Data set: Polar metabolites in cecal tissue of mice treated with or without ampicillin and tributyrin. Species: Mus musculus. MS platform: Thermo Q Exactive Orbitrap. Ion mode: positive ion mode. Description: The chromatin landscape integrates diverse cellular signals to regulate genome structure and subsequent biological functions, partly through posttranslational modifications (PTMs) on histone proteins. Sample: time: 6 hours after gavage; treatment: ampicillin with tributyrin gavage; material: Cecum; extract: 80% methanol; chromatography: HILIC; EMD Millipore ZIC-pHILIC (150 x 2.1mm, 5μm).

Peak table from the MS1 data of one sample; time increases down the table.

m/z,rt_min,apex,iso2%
489.171,16.95,1.6e5,-
617.949,16.95,9.7e4,-
126.055,16.98,1.8e5,-
147.113,16.98,1.6e5,-
336.104,16.98,9.4e4,-
706.188,16.98,5.7e5,14
870.308,16.98,1.6e5,-
566.888,16.98,1.4e5,-
631.149,16.98,1.2e5,-
874.913,16.98,1.2e5,-
202.647,17.01,7.2e5,-
105.074,17.01,3.4e5,-
233.124,17.01,3.4e5,10
298.187,17.01,2.5e5,-
194.118,17.01,2.5e5,-
298.059,17.01,1.2e5,-
380.112,17.01,1.0e5,-
273.037,17.01,9.2e4,-
329.098,17.04,3.1e5,-
499.224,17.04,5.1e5,4
567.089,17.04,1.2e5,-
709.611,17.04,8.1e4,-
104.107,17.07,4.0e5,-
275.076,17.07,7.9e4,-
566.688,17.07,9.3e4,-
114.091,17.10,4.5e5,-
277.199,17.10,8.6e4,-
700.277,17.13,1.6e5,-
529.187,17.13,1.5e5,-
570.999,17.13,9.4e4,17
191.066,17.16,1.9e5,-
319.161,17.16,1.3e5,-
269.142,17.16,9.7e4,-
529.986,17.16,1.8e5,-
529.971,17.16,1.7e5,25
545.959,17.16,1.4e5,9
792.227,17.16,1.0e5,24
478.178,17.16,7.8e4,-
291.130,17.22,9.8e5,-
262.140,17.22,4.5e5,-
